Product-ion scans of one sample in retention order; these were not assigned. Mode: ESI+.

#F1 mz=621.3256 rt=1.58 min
# Peak m/z | INTENSITY
310.140 | 12
310.177 | 143
311.181 | 27
312.156 | 18
393.152 | 12
407.230 | 999
408.233 | 203
409.209 | 23
409.235 | 20
506.237 | 10
584.268 | 28

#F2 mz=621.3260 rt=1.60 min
# Peak m/z | INTENSITY
310.176 | 155
311.179 | 22
312.156 | 18
393.154 | 11
407.230 | 999
408.233 | 201
409.208 | 15
409.235 | 18
506.236 | 16
584.268 | 12

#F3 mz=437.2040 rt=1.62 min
# Peak m/z | INTENSITY
263.140 | 53
265.129 | 45
272.125 | 82
274.119 | 741
275.121 | 74
288.203 | 45
290.138 | 52
292.130 | 153
294.143 | 77
302.115 | 106
320.124 | 447
321.127 | 46
322.138 | 43
338.135 | 999
339.139 | 144
340.148 | 225
358.140 | 40
373.186 | 96
391.199 | 118
401.183 | 45
407.194 | 80
416.215 | 133
419.190 | 91
433.258 | 48
435.188 | 59
435.223 | 64
435.261 | 80
437.202 | 868

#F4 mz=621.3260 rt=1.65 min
# Peak m/z | INTENSITY
310.177 | 130
311.180 | 21
312.156 | 14
393.153 | 10
407.230 | 999
408.233 | 196
409.209 | 15
409.235 | 17
506.236 | 13

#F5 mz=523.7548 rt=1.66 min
# Peak m/z | INTENSITY
263.141 | 310
283.127 | 955
284.132 | 246
285.123 | 290
287.102 | 185
288.137 | 176
293.150 | 181
297.156 | 615
315.169 | 262
331.126 | 191
341.111 | 175
348.166 | 280
351.075 | 298
359.122 | 400
380.131 | 579
382.245 | 359
409.171 | 173
410.240 | 999
411.243 | 216
438.223 | 490
442.199 | 234
444.210 | 351
468.237 | 254
490.220 | 246
518.284 | 353
520.252 | 234
522.156 | 381
522.218 | 267

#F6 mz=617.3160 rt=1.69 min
# Peak m/z | INTENSITY
272.124 | 150
288.083 | 45
310.176 | 167
341.146 | 78
359.157 | 88
369.141 | 125
373.172 | 34
383.157 | 30
385.727 | 30
387.152 | 240
388.154 | 41
389.204 | 85
401.167 | 77
407.230 | 999
408.233 | 68
409.209 | 29
454.230 | 88
472.241 | 196
473.245 | 48
482.225 | 60
500.236 | 259
501.239 | 78
504.231 | 108
505.234 | 36
506.236 | 28
599.304 | 44
613.326 | 36
617.316 | 242

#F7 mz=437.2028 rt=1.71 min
# Peak m/z | INTENSITY
259.145 | 22
263.140 | 27
272.124 | 38
274.119 | 184
275.123 | 29
290.134 | 26
292.129 | 27
292.165 | 20
294.143 | 123
302.112 | 28
308.157 | 23
320.125 | 70
322.138 | 56
327.166 | 26
338.135 | 191
339.138 | 35
340.149 | 223
341.152 | 29
373.186 | 27
389.178 | 22
391.197 | 25
407.193 | 21
416.214 | 50
419.192 | 48
421.169 | 25
435.221 | 24
435.260 | 24
437.201 | 999

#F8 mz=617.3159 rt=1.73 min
# Peak m/z | INTENSITY
272.124 | 373
288.084 | 160
310.177 | 167
341.146 | 239
344.145 | 84
359.156 | 332
369.141 | 340
383.157 | 91
385.208 | 68
385.725 | 66
387.152 | 728
388.154 | 119
389.204 | 217
401.167 | 261
402.171 | 73
407.230 | 999
408.232 | 78
454.230 | 267
455.218 | 67
472.241 | 571
473.244 | 154
482.225 | 175
500.236 | 638
501.238 | 202
504.231 | 374
505.234 | 92
599.304 | 115
617.315 | 772

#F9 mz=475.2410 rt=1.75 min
# Peak m/z | INTENSITY
247.129 | 164
280.130 | 92
294.145 | 74
298.140 | 212
299.140 | 69
301.126 | 60
316.150 | 83
326.135 | 148
341.105 | 77
343.163 | 81
344.146 | 999
345.151 | 168
359.166 | 75
362.156 | 534
363.158 | 133
411.224 | 147
429.234 | 82
439.215 | 61
453.159 | 61
454.153 | 60
456.230 | 73
457.226 | 110
471.255 | 121
472.261 | 124
473.205 | 80
473.235 | 296
473.308 | 61
475.240 | 215

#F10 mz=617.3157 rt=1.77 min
# Peak m/z | INTENSITY
263.140 | 60
272.125 | 211
288.083 | 126
310.177 | 166
341.146 | 163
344.146 | 139
359.157 | 258
369.141 | 310
373.173 | 81
383.157 | 101
387.152 | 620
388.156 | 114
389.204 | 108
401.168 | 181
407.230 | 950
408.233 | 76
454.231 | 153
472.241 | 415
473.245 | 80
482.227 | 114
486.220 | 71
500.236 | 414
501.238 | 126
504.231 | 274
505.233 | 66
584.270 | 75
599.304 | 124
617.315 | 999

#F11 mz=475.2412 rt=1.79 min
# Peak m/z | INTENSITY
247.130 | 255
249.099 | 503
286.140 | 172
297.156 | 191
298.142 | 403
315.167 | 162
316.152 | 159
326.134 | 203
326.155 | 125
340.102 | 146
341.104 | 346
342.095 | 352
343.163 | 234
344.146 | 999
345.151 | 171
358.161 | 171
360.153 | 177
361.172 | 168
362.157 | 759
362.182 | 412
363.158 | 163
453.154 | 156
457.231 | 127
459.233 | 128
472.243 | 203
472.264 | 138
473.238 | 362
475.239 | 265

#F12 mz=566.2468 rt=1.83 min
# Peak m/z | INTENSITY
270.073 | 89
274.118 | 287
288.083 | 349
302.098 | 84
302.113 | 63
306.094 | 64
320.125 | 259
338.135 | 835
339.138 | 155
344.144 | 132
344.182 | 120
355.160 | 116
371.137 | 66
373.172 | 118
383.157 | 75
389.147 | 170
396.141 | 63
401.167 | 199
407.155 | 104
417.141 | 100
435.152 | 233
453.162 | 999
454.166 | 225
520.241 | 90
548.237 | 136
563.245 | 76
564.273 | 84
566.247 | 392

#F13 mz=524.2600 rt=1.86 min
# Peak m/z | INTENSITY
259.093 | 23
269.161 | 36
279.133 | 27
294.157 | 79
295.141 | 30
295.159 | 32
311.183 | 117
312.164 | 24
318.128 | 27
328.114 | 47
329.194 | 110
346.125 | 430
347.127 | 63
354.165 | 31
409.219 | 89
410.223 | 25
426.247 | 999
427.249 | 195
428.253 | 27
431.212 | 25
457.219 | 27
459.211 | 51
464.166 | 30
474.245 | 48
492.256 | 56
521.237 | 23
522.255 | 28
522.294 | 25

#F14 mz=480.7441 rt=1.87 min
# Peak m/z | INTENSITY
249.099 | 66
259.092 | 128
263.140 | 208
264.141 | 38
269.163 | 38
283.127 | 45
285.143 | 38
294.156 | 59
296.124 | 39
304.162 | 81
310.120 | 41
311.183 | 98
315.166 | 39
326.170 | 61
329.192 | 139
330.196 | 37
341.217 | 47
354.165 | 65
363.201 | 42
400.186 | 58
409.220 | 70
426.247 | 999
427.249 | 226
428.253 | 37
463.226 | 41
478.223 | 63
478.261 | 37
479.231 | 53

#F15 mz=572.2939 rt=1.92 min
# Peak m/z | INTENSITY
245.113 | 537
300.192 | 123
310.176 | 190
326.171 | 138
328.187 | 999
328.224 | 219
329.191 | 242
343.161 | 232
344.146 | 317
344.182 | 422
345.184 | 147
358.162 | 173
358.198 | 260
370.198 | 146
407.229 | 270
407.675 | 283
428.251 | 123
429.235 | 407
456.183 | 125
457.232 | 480
458.233 | 175
465.190 | 152
558.230 | 131
568.272 | 130
568.310 | 174
569.303 | 125
570.291 | 217
572.292 | 235

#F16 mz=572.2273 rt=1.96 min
# Peak m/z | INTENSITY
298.139 | 220
300.191 | 506
310.176 | 318
317.112 | 174
326.173 | 188
328.188 | 999
329.189 | 191
340.226 | 215
342.202 | 265
343.162 | 424
344.145 | 502
344.183 | 703
345.147 | 235
357.177 | 430
358.162 | 323
358.196 | 271
399.186 | 205
407.230 | 951
413.276 | 171
429.234 | 287
436.177 | 171
439.170 | 211
456.242 | 200
457.231 | 526
568.269 | 247
568.308 | 268
569.299 | 326
570.289 | 374

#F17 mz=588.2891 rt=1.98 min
# Peak m/z | INTENSITY
310.140 | 11
328.151 | 122
329.154 | 25
340.186 | 21
346.161 | 999
347.164 | 135
348.167 | 16
357.177 | 14
459.246 | 22
585.325 | 11

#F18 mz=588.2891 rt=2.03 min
# Peak m/z | INTENSITY
328.151 | 135
329.154 | 30
340.186 | 17
346.161 | 999
347.164 | 141
348.166 | 21
357.177 | 10
424.085 | 18
459.245 | 29
460.121 | 14
585.325 | 18
586.303 | 15

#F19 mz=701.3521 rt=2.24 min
# Peak m/z | INTENSITY
251.103 | 86
279.097 | 168
280.101 | 29
310.176 | 40
348.155 | 52
358.140 | 31
362.169 | 71
364.185 | 36
376.151 | 999
377.153 | 196
378.155 | 38
380.179 | 35
381.183 | 34
423.260 | 166
424.264 | 44
454.192 | 30
461.240 | 149
462.243 | 34
489.235 | 281
490.237 | 61
504.281 | 98
585.289 | 38
586.285 | 57
698.349 | 36
698.382 | 35
699.326 | 40
699.379 | 33
701.351 | 58

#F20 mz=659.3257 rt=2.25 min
# Peak m/z | INTENSITY
312.155 | 103
314.099 | 184
316.127 | 109
316.153 | 96
326.173 | 105
328.189 | 97
330.130 | 120
330.167 | 146
380.180 | 232
413.167 | 153
427.182 | 195
431.177 | 999
432.181 | 165
443.176 | 208
445.194 | 424
446.198 | 108
514.252 | 110
516.267 | 422
517.271 | 162
526.252 | 211
527.255 | 102
542.251 | 158
544.262 | 758
545.265 | 208
655.340 | 108
656.361 | 139
657.319 | 248
659.325 | 252

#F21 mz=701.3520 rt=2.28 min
# Peak m/z | INTENSITY
251.104 | 81
265.154 | 85
279.097 | 255
310.176 | 62
357.143 | 65
358.142 | 66
362.169 | 323
363.172 | 58
364.184 | 95
376.151 | 999
377.154 | 165
378.156 | 57
385.210 | 47
407.228 | 129
423.260 | 190
424.262 | 76
461.241 | 115
489.235 | 312
490.238 | 139
504.283 | 267
505.284 | 85
586.289 | 71
587.292 | 47
698.388 | 183
699.277 | 55
699.308 | 119
699.385 | 119
701.356 | 62

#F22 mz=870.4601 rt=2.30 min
# Peak m/z | INTENSITY
265.156 | 14
312.193 | 15
343.198 | 31
397.170 | 14
399.224 | 22
415.183 | 20
432.172 | 30
500.272 | 17
510.256 | 34
512.305 | 14
513.268 | 19
528.266 | 98
529.272 | 16
613.356 | 23
623.341 | 18
628.330 | 47
641.352 | 171
642.311 | 25
642.355 | 54
727.401 | 18
738.368 | 52
739.371 | 16
754.397 | 16
755.394 | 286
756.397 | 72
757.401 | 24
853.435 | 17
870.460 | 999

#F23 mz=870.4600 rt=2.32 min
# Peak m/z | INTENSITY
312.192 | 26
343.197 | 44
397.174 | 23
399.225 | 37
415.183 | 29
496.241 | 22
500.274 | 35
510.255 | 25
528.266 | 114
529.270 | 27
613.358 | 41
623.339 | 37
628.332 | 41
641.350 | 248
642.310 | 28
642.354 | 53
727.398 | 33
737.384 | 25
738.368 | 80
754.397 | 22
755.393 | 321
756.396 | 72
757.397 | 37
853.432 | 39
866.475 | 32
867.463 | 31
868.439 | 28
870.459 | 999

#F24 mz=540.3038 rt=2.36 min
# Peak m/z | INTENSITY
298.177 | 13
308.160 | 24
312.155 | 39
312.192 | 649
313.195 | 104
314.170 | 12
326.171 | 999
327.174 | 161
328.179 | 15
397.244 | 70
398.247 | 19
425.240 | 120
426.243 | 28

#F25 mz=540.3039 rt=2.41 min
# Peak m/z | INTENSITY
283.168 | 13
298.177 | 32
308.161 | 30
309.161 | 13
311.133 | 16
311.172 | 10
312.156 | 45
312.192 | 659
313.157 | 11
313.195 | 119
314.170 | 24
314.197 | 15
326.171 | 999
327.174 | 175
328.182 | 16
338.208 | 14
397.244 | 72
398.247 | 24
407.230 | 11
408.145 | 11
425.239 | 158
426.243 | 38
454.234 | 13
537.217 | 13
537.265 | 10
538.254 | 20
540.308 | 12

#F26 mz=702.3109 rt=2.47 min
# Peak m/z | INTENSITY
286.155 | 46
302.099 | 42
310.175 | 48
359.135 | 149
376.150 | 176
415.197 | 41
424.161 | 34
430.208 | 40
442.172 | 259
443.175 | 67
458.203 | 184
460.183 | 157
461.185 | 62
461.239 | 45
470.167 | 470
471.169 | 105
488.178 | 402
489.181 | 87
541.240 | 150
542.225 | 58
559.251 | 437
560.253 | 125
569.236 | 212
570.238 | 69
587.246 | 999
588.250 | 332
589.251 | 54
702.310 | 284

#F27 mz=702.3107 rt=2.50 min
# Peak m/z | INTENSITY
286.155 | 55
310.176 | 172
359.135 | 141
370.196 | 72
376.150 | 176
415.198 | 48
430.208 | 42
442.172 | 217
443.174 | 52
457.245 | 47
458.203 | 145
459.204 | 54
460.183 | 162
470.167 | 492
471.171 | 140
488.178 | 332
489.181 | 95
489.235 | 71
541.241 | 138
542.229 | 49
559.252 | 440
560.255 | 145
569.236 | 210
570.239 | 100
587.247 | 999
588.250 | 333
589.252 | 50
702.309 | 319

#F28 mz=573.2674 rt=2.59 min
# Peak m/z | INTENSITY
258.160 | 46
286.155 | 25
295.118 | 15
301.152 | 17
313.130 | 53
313.150 | 19
314.114 | 51
329.146 | 32
331.140 | 169
332.143 | 34
341.124 | 111
341.145 | 46
342.128 | 25
344.146 | 16
344.182 | 17
359.135 | 999
360.139 | 150
361.139 | 26
412.197 | 37
430.208 | 272
431.212 | 70
440.193 | 25
441.177 | 19
458.204 | 327
459.206 | 102
460.210 | 19
569.258 | 14
570.257 | 16

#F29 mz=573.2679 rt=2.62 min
# Peak m/z | INTENSITY
258.161 | 30
286.156 | 24
301.150 | 26
313.129 | 67
313.152 | 19
314.114 | 59
329.146 | 34
331.140 | 152
332.143 | 23
341.125 | 94
341.145 | 50
342.129 | 24
344.146 | 35
344.183 | 19
359.135 | 999
360.139 | 194
361.142 | 34
412.198 | 32
413.181 | 19
430.208 | 335
431.212 | 92
432.212 | 19
441.179 | 23
458.204 | 384
459.208 | 72
569.236 | 21
570.216 | 25
571.305 | 33

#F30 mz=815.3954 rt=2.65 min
# Peak m/z | INTENSITY
286.156 | 28
359.134 | 63
430.207 | 25
458.204 | 149
459.208 | 32
470.167 | 44
488.178 | 32
541.241 | 21
569.236 | 91
570.236 | 26
571.286 | 76
572.287 | 26
573.268 | 87
574.272 | 29
587.245 | 82
588.249 | 27
601.262 | 171
602.265 | 61
654.322 | 23
655.311 | 34
672.335 | 196
673.339 | 68
682.320 | 59
683.323 | 35
700.331 | 999
701.334 | 378
702.335 | 98
815.394 | 373

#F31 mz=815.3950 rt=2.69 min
# Peak m/z | INTENSITY
343.175 | 49
359.134 | 93
360.139 | 28
456.259 | 30
458.204 | 106
459.209 | 43
470.168 | 36
488.177 | 83
569.236 | 61
570.241 | 30
571.285 | 73
573.268 | 108
583.253 | 32
583.276 | 29
587.246 | 152
588.251 | 56
601.260 | 305
602.266 | 88
625.299 | 36
655.307 | 37
672.335 | 183
673.339 | 62
682.319 | 93
683.322 | 33
700.331 | 999
701.334 | 356
702.334 | 111
815.395 | 283

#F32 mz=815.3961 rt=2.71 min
# Peak m/z | INTENSITY
343.176 | 37
358.159 | 34
359.136 | 94
456.261 | 51
458.203 | 132
470.165 | 44
488.178 | 96
569.237 | 55
570.238 | 34
571.286 | 74
572.292 | 32
573.268 | 79
574.272 | 50
583.254 | 38
587.246 | 206
588.249 | 58
601.263 | 271
602.266 | 51
655.313 | 35
672.335 | 232
673.339 | 77
682.321 | 89
683.320 | 33
700.331 | 999
701.334 | 333
702.339 | 65
813.439 | 40
815.395 | 283

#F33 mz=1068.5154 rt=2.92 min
# Peak m/z | INTENSITY
263.121 | 10
348.172 | 13
358.140 | 41
380.126 | 12
455.190 | 12
500.283 | 36
569.238 | 10
570.220 | 11
650.249 | 11
654.282 | 10
685.127 | 11
701.340 | 10
706.283 | 38
707.284 | 18
708.294 | 10
710.254 | 10
711.272 | 10
775.283 | 11
781.122 | 15
851.371 | 10
911.436 | 10
930.364 | 11
981.145 | 10
1003.275 | 10
1063.999 | 10
1066.460 | 11
1066.556 | 10
1068.515 | 999

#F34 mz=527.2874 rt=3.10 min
# Peak m/z | INTENSITY
247.144 | 45
248.148 | 14
263.140 | 19
264.123 | 105
265.127 | 16
281.150 | 999
282.153 | 157
283.144 | 328
284.147 | 62
311.139 | 217
312.142 | 61
329.151 | 12
337.190 | 15
365.186 | 35
410.207 | 70
411.209 | 37
428.219 | 85
429.220 | 30
438.205 | 10
527.286 | 22

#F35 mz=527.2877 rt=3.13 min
# Peak m/z | INTENSITY
247.143 | 46
263.138 | 16
264.123 | 106
265.127 | 25
281.150 | 999
282.153 | 176
283.145 | 340
284.148 | 66
285.149 | 11
311.139 | 232
312.143 | 53
325.671 | 16
337.191 | 15
365.186 | 36
410.208 | 90
411.210 | 40
428.218 | 114
429.224 | 38
430.223 | 17
527.288 | 30

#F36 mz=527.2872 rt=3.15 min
# Peak m/z | INTENSITY
247.145 | 39
263.139 | 20
264.123 | 109
265.125 | 26
281.150 | 999
282.153 | 125
283.144 | 320
284.148 | 76
293.153 | 14
311.139 | 226
312.143 | 49
314.114 | 14
324.151 | 14
329.146 | 15
365.187 | 37
366.193 | 14
367.113 | 13
390.204 | 13
410.208 | 78
411.209 | 27
428.160 | 15
428.217 | 113
429.221 | 51
524.230 | 14
525.192 | 17
525.240 | 23
525.281 | 19
527.287 | 28

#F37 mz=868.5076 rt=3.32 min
# Peak m/z | INTENSITY
356.138 | 10
385.036 | 9
448.176 | 5
583.323 | 6
864.450 | 7
868.509 | 999

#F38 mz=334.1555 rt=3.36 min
# Peak m/z | INTENSITY
244.066 | 33
244.113 | 100
245.109 | 40
260.015 | 43
261.143 | 41
284.033 | 104
287.038 | 65
289.133 | 53
300.027 | 36
301.017 | 31
302.077 | 31
316.004 | 999
317.007 | 249
317.127 | 32
318.003 | 56
331.027 | 217
331.209 | 38
332.031 | 102
334.155 | 124

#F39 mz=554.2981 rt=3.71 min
# Peak m/z | INTENSITY
257.127 | 46
265.155 | 465
266.157 | 137
273.124 | 244
275.118 | 295
276.128 | 46
290.150 | 999
291.154 | 187
293.130 | 61
303.113 | 239
304.116 | 65
321.125 | 70
344.161 | 190
345.163 | 56
392.201 | 113
398.207 | 59
415.233 | 62
419.207 | 68
420.193 | 311
421.196 | 151
437.220 | 243
438.223 | 95
443.231 | 269
444.231 | 90
536.286 | 71
537.290 | 46
552.139 | 46
552.184 | 45

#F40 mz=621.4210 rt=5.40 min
# Peak m/z | INTENSITY
540.007 | 5
621.421 | 999

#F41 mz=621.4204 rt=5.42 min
# Peak m/z | INTENSITY
540.005 | 12
621.420 | 999

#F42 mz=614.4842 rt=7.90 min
# Peak m/z | INTENSITY
257.248 | 394
258.251 | 173
301.273 | 999
309.188 | 224
323.211 | 117
333.189 | 110
343.130 | 296
343.223 | 227
352.897 | 104
353.217 | 139
355.153 | 113
399.179 | 217
400.179 | 151
415.254 | 356
416.256 | 195
429.274 | 117
441.207 | 113
443.205 | 199
521.406 | 120
579.445 | 110
597.460 | 444
598.459 | 240
611.574 | 104
612.363 | 107
614.485 | 637

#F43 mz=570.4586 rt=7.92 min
# Peak m/z | INTENSITY
249.100 | 108
257.247 | 339
265.161 | 148
283.175 | 93
300.885 | 85
301.273 | 999
302.276 | 178
310.194 | 93
311.293 | 88
320.864 | 103
327.203 | 120
333.186 | 133
371.228 | 291
372.229 | 166
377.214 | 146
399.180 | 146
419.159 | 143
430.913 | 246
431.916 | 90
431.968 | 95
443.208 | 93
495.392 | 206
535.422 | 113
553.431 | 379
554.434 | 151
555.431 | 128
567.318 | 85
570.463 | 108

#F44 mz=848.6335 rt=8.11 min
# Peak m/z | INTENSITY
257.249 | 85
299.258 | 53
301.274 | 237
302.278 | 88
309.191 | 48
352.897 | 31
353.216 | 61
397.243 | 28
430.915 | 65
441.271 | 30
443.206 | 48
507.272 | 32
565.431 | 29
575.284 | 56
593.551 | 65
609.460 | 33
715.523 | 42
755.555 | 76
756.560 | 31
796.018 | 33
796.520 | 71
798.498 | 119
799.001 | 70
799.497 | 38
799.996 | 31
831.606 | 124
832.607 | 52
848.633 | 999

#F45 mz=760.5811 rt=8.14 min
# Peak m/z | INTENSITY
257.248 | 161
258.251 | 58
265.165 | 72
301.274 | 510
302.277 | 94
309.191 | 97
345.300 | 51
352.897 | 191
353.218 | 44
354.894 | 57
389.326 | 33
397.248 | 36
411.260 | 35
430.914 | 65
441.270 | 40
487.233 | 42
499.313 | 36
609.459 | 46
627.469 | 43
628.471 | 34
667.500 | 134
668.504 | 76
710.445 | 117
710.946 | 95
743.552 | 144
744.555 | 77
745.557 | 39
760.581 | 999

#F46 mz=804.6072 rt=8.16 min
# Peak m/z | INTENSITY
257.248 | 204
258.253 | 49
265.164 | 84
301.275 | 370
302.278 | 82
309.191 | 124
310.194 | 41
345.301 | 74
353.218 | 62
407.201 | 52
421.177 | 98
430.912 | 47
439.186 | 74
531.260 | 60
565.432 | 48
627.467 | 52
671.494 | 80
711.530 | 75
743.982 | 40
752.495 | 92
752.997 | 41
754.471 | 219
754.974 | 92
755.473 | 93
787.582 | 101
788.582 | 98
789.584 | 41
804.607 | 999

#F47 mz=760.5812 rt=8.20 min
# Peak m/z | INTENSITY
257.248 | 168
258.251 | 91
265.167 | 74
266.168 | 38
294.939 | 57
301.274 | 520
302.278 | 107
309.191 | 144
345.303 | 71
352.899 | 315
353.216 | 80
354.896 | 154
430.913 | 144
433.350 | 48
487.233 | 45
499.313 | 48
539.413 | 37
609.460 | 74
627.474 | 47
667.498 | 135
668.506 | 86
708.471 | 63
710.443 | 176
710.945 | 112
711.451 | 42
743.555 | 119
744.552 | 102
760.581 | 999

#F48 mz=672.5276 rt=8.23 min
# Peak m/z | INTENSITY
257.248 | 525
258.252 | 85
265.165 | 180
267.180 | 57
301.274 | 999
302.277 | 302
309.191 | 154
310.195 | 32
325.223 | 45
327.205 | 33
345.300 | 59
346.305 | 33
353.217 | 94
367.233 | 40
411.260 | 92
433.355 | 56
434.355 | 36
477.376 | 34
521.404 | 132
522.411 | 39
539.417 | 76
579.447 | 244
580.450 | 60
597.457 | 69
622.390 | 79
655.500 | 258
656.505 | 111
672.528 | 735

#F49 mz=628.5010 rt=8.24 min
# Peak m/z | INTENSITY
257.248 | 325
258.252 | 46
265.165 | 124
281.195 | 70
301.274 | 999
302.277 | 240
309.192 | 85
310.195 | 28
323.204 | 42
327.203 | 29
345.301 | 43
352.897 | 46
357.146 | 36
367.233 | 111
368.240 | 28
389.328 | 46
407.337 | 45
430.921 | 28
477.379 | 61
495.390 | 55
535.421 | 172
536.426 | 74
553.430 | 39
578.365 | 87
578.869 | 53
611.475 | 220
612.478 | 82
628.500 | 343

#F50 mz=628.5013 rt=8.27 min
# Peak m/z | INTENSITY
257.248 | 417
258.252 | 94
265.165 | 106
266.168 | 26
281.198 | 57
301.275 | 999
302.278 | 181
309.191 | 122
310.195 | 37
323.206 | 26
345.300 | 43
352.901 | 26
357.148 | 32
367.232 | 100
368.237 | 36
389.325 | 27
407.337 | 37
433.353 | 50
477.378 | 32
495.391 | 51
496.392 | 29
535.421 | 133
536.424 | 83
553.432 | 37
593.464 | 40
611.475 | 188
612.477 | 96
628.500 | 256

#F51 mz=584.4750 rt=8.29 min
# Peak m/z | INTENSITY
257.248 | 582
258.253 | 90
259.252 | 33
265.164 | 115
266.168 | 43
283.173 | 37
301.274 | 999
302.278 | 276
303.283 | 28
308.217 | 31
323.207 | 162
324.210 | 46
345.298 | 106
363.309 | 59
371.234 | 27
433.352 | 49
441.202 | 26
449.346 | 32
451.363 | 94
452.369 | 33
491.397 | 116
492.397 | 98
509.406 | 58
534.338 | 50
534.840 | 43
567.448 | 264
568.451 | 87
584.474 | 124

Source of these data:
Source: Fungus (unidentified, possibly Aspergillus)
Setting: brine lake
MassIVE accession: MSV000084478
